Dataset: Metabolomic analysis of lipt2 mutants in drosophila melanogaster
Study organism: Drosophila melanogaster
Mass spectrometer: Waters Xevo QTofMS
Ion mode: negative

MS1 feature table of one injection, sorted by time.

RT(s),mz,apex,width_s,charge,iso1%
406,89.024,7.0e0,8,-,-
406,142.573,2.0e0,6,-,-
407,191.021,6.1e0,5,-,-
407,178.945,5.1e0,3,-,-
408,244.968,7.5e0,3,-,-
408,284.990,6.1e0,4,-,-
408,87.042,5.1e0,9,-,-
408,103.035,3.0e0,9,-,-
409,427.019,7.1e0,6,-,-
409,155.005,3.0e0,7,-,-
409,61.016,4.1e0,4,-,-
410,188.969,1.0e1,9,-,-
410,102.957,8.1e0,4,-,-
410,158.076,3.0e0,6,-,-
411,161.080,3.0e0,6,-,-
412,191.025,7.1e0,6,-,-
413,116.975,5.1e0,9,-,-
413,101.058,3.0e0,4,-,-
414,270.968,3.0e0,6,-,-
414,125.047,3.0e0,6,-,-
414,156.105,6.1e0,5,-,-
414,99.046,6.1e0,9,-,-
414,173.079,6.1e0,6,-,-
414,209.005,3.0e0,4,-,-
414,72.948,2.0e0,5,-,-
415,128.956,8.1e0,9,-,-
416,96.964,5.1e0,6,-,-
416,117.021,3.0e0,8,-,-
416,192.953,3.0e0,4,-,-
418,218.004,9.1e0,5,-,-
418,201.024,6.1e0,6,-,-
419,179.055,4.1e0,4,-,-
421,89.025,8.1e0,13,-,-
421,125.037,4.1e0,6,-,-
421,121.032,4.9e0,6,-,-
423,129.005,5.1e0,5,-,-
423,115.047,2.0e0,6,-,-
423,60.015,9.1e0,16,-,-
425,134.869,4.1e0,4,-,-
425,129.092,1.0e1,4,-,-
425,87.047,4.1e0,8,-,-
425,114.057,4.1e0,4,-,-
426,105.022,4.7e0,7,-,-
426,101.057,2.0e0,13,-,-
428,72.948,3.0e0,4,-,-
428,187.059,3.0e0,6,-,-
429,128.957,9.1e0,4,-,-
429,131.067,5.0e0,2,-,-
429,101.019,2.0e0,9,-,-
430,218.007,1.2e1,6,-,-
430,129.087,8.1e0,6,-,-
430,102.962,5.1e0,6,-,-
431,242.973,9.1e0,6,-,-
432,171.063,4.1e0,5,-,-
433,157.995,7.1e0,7,-,-
435,130.943,2.0e0,6,-,-
436,128.959,1.2e1,9,-,-
437,72.946,3.0e0,6,-,-
437,191.019,6.1e0,5,-,-
437,170.839,4.1e0,5,-,-
437,101.025,2.0e0,7,-,-
438,116.970,6.1e0,8,-,-
439,89.023,9.1e0,16,-,-
439,83.015,2.0e0,7,-,-
440,158.986,1.0e1,6,-,-
440,61.020,3.0e0,8,-,-
441,70.947,6.1e0,3,-,-
441,482.967,6.1e0,6,-,-
442,175.100,9.1e0,8,-,-
443,154.085,9.1e0,7,-,-
443,144.973,5.1e0,7,-,-
443,128.001,5.1e0,6,-,-
444,218.000,1.3e1,6,-,-
444,243.959,3.0e0,5,-,-
444,143.338,3.0e0,5,-,-
444,240.967,1.5e1,18,-,-
445,128.956,1.0e1,8,-,-
445,244.151,5.1e0,4,-,-
445,121.029,5.1e0,6,-,-
445,89.028,4.1e0,5,-,-
445,194.988,2.0e0,6,-,-
447,170.834,4.1e0,6,-,-
448,298.999,7.5e0,7,-,-
449,174.956,6.1e0,5,-,-
454,129.055,3.0e0,6,-,-
455,136.871,2.0e0,6,-,-
456,142.017,1.5e1,9,-,-
456,240.968,1.3e1,3,-,-
456,128.010,5.1e0,5,-,-
457,102.957,5.1e0,4,-,-
457,105.014,3.0e0,3,-,-
457,191.014,3.0e0,5,-,-
457,61.016,2.0e0,7,-,-
458,182.964,6.1e0,6,-,-
458,96.963,4.1e0,5,-,-
458,242.971,8.1e0,6,-,-
460,218.001,1.3e1,5,-,-
460,89.023,6.1e0,6,-,-
460,116.972,4.1e0,6,-,-
460,60.016,5.1e0,6,-,-
460,158.984,5.1e0,4,-,-
461,128.958,9.9e0,9,-,-
462,121.026,2.0e0,6,-,-
467,60.020,9.7e0,9,-,-
467,218.005,1.2e1,6,-,-
468,270.970,3.0e0,8,-,-
469,128.963,1.0e1,9,-,-
471,172.835,7.1e0,4,-,-
471,115.041,3.0e0,8,-,-
472,244.966,8.1e0,6,-,-
472,201.021,7.1e0,6,-,-
473,128.957,1.3e1,14,-,-
473,87.043,6.1e0,10,-,-
473,102.961,5.1e0,8,-,-
473,70.949,2.0e0,5,-,-
474,280.125,9.6e0,6,-,-
477,243.969,5.8e0,6,-,-
477,102.955,4.1e0,5,-,-
477,96.047,3.0e0,5,-,-
479,128.007,6.2e0,5,-,-
479,112.080,5.6e0,7,-,-
480,242.965,9.1e0,6,-,-
481,154.082,6.1e0,2,-,-
483,175.092,4.1e0,6,-,-
484,158.988,7.9e0,4,-,-
485,104.950,2.0e0,8,-,-
485,96.043,2.0e0,5,-,-
486,142.019,1.3e1,12,-,-
486,547.957,7.1e0,2,-,-
487,157.996,4.1e0,4,-,-
487,61.022,3.0e0,6,-,-
488,99.047,6.1e0,7,-,-
488,240.966,1.1e1,11,-,-
488,374.995,3.0e0,3,-,-
489,208.998,6.1e0,6,-,-
490,89.019,7.1e0,5,-,-
490,166.975,7.1e0,4,-,-
491,173.083,2.0e0,8,-,-
493,90.997,5.1e0,5,-,-
495,299.005,7.1e0,14,-,-
496,89.025,1.1e1,5,-,-
497,218.004,1.2e1,14,-,-
497,118.914,5.1e0,4,-,-
497,72.943,4.1e0,3,-,-
500,188.970,1.2e1,6,-,-
500,242.965,5.1e0,4,-,-
500,240.975,1.2e1,11,-,-
500,243.970,6.1e0,7,-,-
502,504.940,1.1e1,8,-,-
502,276.847,5.9e0,4,-,-
502,172.828,4.9e0,6,-,-
502,70.948,3.0e0,6,-,-
502,280.135,2.0e0,6,-,-
503,89.025,7.1e0,5,-,-
504,260.874,1.5e1,5,-,-
505,520.922,7.1e0,6,-,-
506,284.987,3.0e0,4,-,-
506,201.109,3.0e0,5,-,-
507,60.016,1.0e1,13,-,-
507,179.048,3.0e0,6,-,-
507,529.954,5.1e0,7,-,-
508,155.072,1.1e1,3,-,-
508,442.022,7.1e0,5,-,-
508,103.037,3.0e0,4,-,-
508,100.039,2.0e0,6,-,-
509,145.083,4.1e0,9,-,-
509,574.895,8.1e0,4,-,-
509,70.944,5.1e0,4,-,-
510,96.963,6.1e0,4,-,-
510,105.019,5.7e0,8,-,-
511,218.010,9.6e0,6,-,-
511,87.042,4.1e0,8,-,-
511,157.993,3.0e0,6,-,-
511,148.061,2.0e0,7,-,-
512,158.987,1.0e1,8,-,-
512,89.025,7.1e0,12,-,-
512,201.024,7.6e0,15,-,-
512,60.075,2.0e0,6,-,-
514,102.954,5.1e0,12,-,-
514,172.832,3.0e0,5,-,-
516,157.082,1.3e1,3,-,-
516,529.939,4.1e0,9,-,-
517,155.070,1.3e1,8,-,-
517,203.987,5.1e0,14,-,-
519,61.015,3.0e0,4,-,-
519,70.944,3.0e0,6,-,-
519,244.158,6.1e0,5,-,-
519,125.040,4.1e0,8,-,-
522,128.964,7.1e0,8,-,-
523,188.971,8.1e0,12,-,-
523,91.002,7.1e0,11,-,-
523,102.959,6.1e0,8,-,-
523,99.046,5.1e0,10,-,-
523,178.938,2.0e0,6,-,-
526,128.958,1.4e1,10,-,-
527,155.071,1.5e1,4,-,-
528,111.079,6.1e0,4,-,-
528,127.042,4.7e0,6,-,-
529,158.931,2.0e0,6,-,-
530,60.020,8.3e0,6,-,-
531,244.970,6.1e0,6,-,-
533,78.956,1.4e1,7,-,-
533,428.030,7.5e0,6,-,-
533,118.922,6.1e0,4,-,-
533,567.907,8.1e0,6,-,-
533,587.973,4.1e0,7,-,-
534,72.943,9.1e0,8,-,-
534,117.020,4.1e0,12,-,-
535,581.917,4.1e0,8,-,-
535,70.948,7.1e0,6,-,-
535,85.027,4.1e0,4,-,-
536,270.094,2.0e0,6,-,-
537,129.022,5.1e0,4,-,-
537,529.974,9.1e0,6,-,-
537,143.032,8.1e0,5,-,-
537,105.020,4.1e0,4,-,-
538,170.839,6.1e0,4,-,-
538,576.911,6.1e0,7,-,-
539,118.921,7.1e0,5,-,-
539,605.975,3.0e0,9,-,-
539,101.026,3.0e0,6,-,-
540,60.021,6.0e0,5,-,-
540,114.052,3.3e0,8,-,-
540,60.015,9.3e0,4,-,-
540,641.896,4.1e0,6,-,-
541,91.002,5.1e0,7,-,-
542,549.951,1.3e1,13,-,-
542,143.068,2.0e0,4,-,-
543,188.969,1.0e1,6,-,-
544,111.076,3.0e0,7,-,-
544,128.002,3.0e0,6,-,-
544,201.029,4.1e0,3,-,-
545,89.028,6.7e0,6,-,-
546,105.020,7.1e0,2,-,-
547,89.023,9.1e0,4,-,-
549,242.970,5.1e0,5,-,-
549,91.002,4.1e0,4,-,-
550,125.042,5.1e0,10,-,-
550,73.031,2.0e0,4,-,-
551,70.944,3.0e0,4,-,-
551,266.139,2.0e0,5,-,-
552,87.048,4.1e0,15,-,-
552,72.949,2.0e0,6,-,-
553,89.029,5.1e0,5,-,-
555,59.992,3.0e0,3,-,-
557,240.974,7.7e0,13,-,-
557,426.012,3.0e0,3,-,-
558,172.098,6.1e0,6,-,-
558,157.990,6.1e0,6,-,-
560,89.025,8.0e0,7,-,-
560,96.967,6.1e0,8,-,-
560,88.046,3.0e0,4,-,-
560,78.960,2.0e0,5,-,-
561,239.005,3.0e0,6,-,-
562,102.954,3.0e0,6,-,-
563,182.964,2.0e0,4,-,-
567,102.954,3.0e0,6,-,-
568,220.998,5.8e0,6,-,-
568,618.928,3.0e0,5,-,-
569,157.994,4.1e0,8,-,-
571,142.017,1.4e1,8,-,-
572,60.016,1.1e1,14,-,-
573,218.004,1.1e1,9,-,-
573,201.023,7.1e0,4,-,-
573,101.027,3.0e0,13,-,-
573,305.018,2.0e0,4,-,-
575,192.950,4.1e0,3,-,-
576,188.975,1.4e1,25,-,-
576,223.019,4.1e0,6,-,-
577,505.993,1.3e1,7,-,-
577,154.093,5.1e0,5,-,-
578,618.922,3.0e0,11,-,-
579,243.960,2.0e0,8,-,-
580,157.087,6.7e0,4,-,-
580,191.088,2.0e0,6,-,-
581,182.981,7.1e0,5,-,-
582,155.072,1.0e1,13,-,-
583,103.040,4.1e0,9,-,-
584,105.022,8.1e0,6,-,-
586,505.983,1.1e1,5,-,-
587,116.974,5.1e0,6,-,-
588,240.973,9.1e0,6,-,-
589,60.015,6.4e0,6,-,-
589,125.041,6.0e0,12,-,-
591,128.961,1.5e1,12,-,-
591,102.959,7.1e0,10,-,-
592,158.988,1.0e1,16,-,-
593,128.003,6.5e0,4,-,-
593,121.033,4.1e0,6,-,-
595,154.085,4.1e0,8,-,-
596,96.967,6.1e0,9,-,-
597,114.052,5.1e0,6,-,-
597,87.047,5.1e0,4,-,-
598,156.106,5.1e0,5,-,-
598,144.984,3.0e0,4,-,-
598,188.974,1.3e1,11,-,-
599,60.019,1.0e1,18,-,-
599,101.026,3.0e0,3,-,-
600,128.957,1.1e1,6,-,-
600,157.084,7.1e0,8,-,-
602,284.997,8.1e0,7,-,-
602,89.025,8.1e0,7,-,-
602,59.987,3.0e0,6,-,-
603,158.994,8.6e0,4,-,-
603,60.296,2.0e0,5,-,-
606,156.102,9.1e0,8,-,-
606,115.076,6.1e0,5,-,-
606,290.157,2.0e0,8,-,-
607,188.971,1.2e1,3,-,-
607,313.214,1.1e1,8,-,-
607,89.029,1.0e1,8,-,-
608,218.006,1.2e1,8,-,-
610,60.018,8.7e0,10,-,-
611,91.004,6.1e0,11,-,-
614,70.947,2.0e0,6,-,-
614,148.055,2.0e0,7,-,-
614,116.974,5.0e0,14,-,-
617,143.027,6.1e0,13,-,-
618,155.069,1.5e1,11,-,-
619,61.017,3.0e0,7,-,-
619,201.027,1.0e1,11,-,-
619,102.961,4.1e0,9,-,-
621,157.994,5.1e0,4,-,-
621,228.159,3.0e0,6,-,-
621,157.088,5.1e0,6,-,-
622,142.023,1.4e1,7,-,-
623,270.982,4.1e0,4,-,-
624,91.003,4.1e0,4,-,-
624,181.057,2.0e0,7,-,-
626,188.973,1.4e1,8,-,-
626,60.018,1.2e1,20,-,-
628,218.006,1.2e1,7,-,-
628,73.031,3.0e0,6,-,-
629,96.964,4.1e0,5,-,-
630,101.025,1.3e1,6,-,-
630,91.000,6.1e0,10,-,-
630,99.041,4.1e0,3,-,-
632,187.004,4.1e0,5,-,-
633,242.137,1.3e1,6,-,-
633,244.150,6.1e0,6,-,-
634,120.033,5.1e0,6,-,-
635,201.020,9.1e0,6,-,-
635,70.949,2.0e0,10,-,-
636,114.054,4.1e0,6,-,-
639,143.980,5.1e0,6,-,-
639,179.056,4.1e0,4,-,-
640,299.005,8.1e0,5,-,-
640,158.983,7.1e0,4,-,-
640,128.003,7.1e0,13,-,-
641,125.044,4.1e0,3,-,-
642,155.071,7.2e0,7,-,-
642,554.058,6.1e0,4,-,-
642,121.035,5.1e0,4,-,-
642,200.096,3.0e0,6,-,-
643,73.026,3.0e0,5,-,-
643,203.998,3.0e0,5,-,-
644,170.072,3.0e0,6,-,-
646,105.022,5.7e0,8,-,-
646,114.050,3.0e0,5,-,-
649,223.013,5.1e0,4,-,-
649,135.039,4.1e0,6,-,-
650,187.008,2.0e0,7,-,-
651,238.996,4.1e0,6,-,-
651,115.075,3.0e0,4,-,-
652,120.031,4.3e0,5,-,-
654,60.017,9.1e0,18,-,-
654,219.006,7.3e0,6,-,-
654,72.945,4.1e0,7,-,-
655,223.017,6.1e0,4,-,-
656,116.970,5.1e0,17,-,-
657,163.074,1.2e1,6,-,-
657,179.057,5.1e0,7,-,-
659,61.018,6.1e0,6,-,-
659,144.062,3.0e0,3,-,-
660,128.963,1.1e1,10,-,-
660,103.038,4.1e0,5,-,-
661,299.006,8.1e0,4,-,-
661,242.961,5.1e0,3,-,-
661,201.023,5.1e0,8,-,-
662,70.949,2.0e0,11,-,-
663,154.999,3.0e0,4,-,-
663,116.974,3.0e0,5,-,-
664,143.024,9.1e0,11,-,-
664,125.042,4.1e0,5,-,-
666,179.057,5.1e0,6,-,-
666,89.027,1.0e1,8,-,-
668,182.989,3.0e0,8,-,-
669,87.044,7.1e0,3,-,-
669,219.007,5.1e0,9,-,-
671,155.070,9.5e0,9,-,-
671,96.965,9.1e0,9,-,-
671,218.003,7.1e0,4,-,-
672,186.115,5.7e0,4,-,-
673,158.988,9.1e0,6,-,-
673,120.038,5.0e0,6,-,-
673,125.037,7.1e0,4,-,-
674,89.023,1.0e1,26,-,-
674,201.112,6.1e0,2,-,-
674,228.123,4.1e0,8,-,-
675,114.051,3.0e0,4,-,-
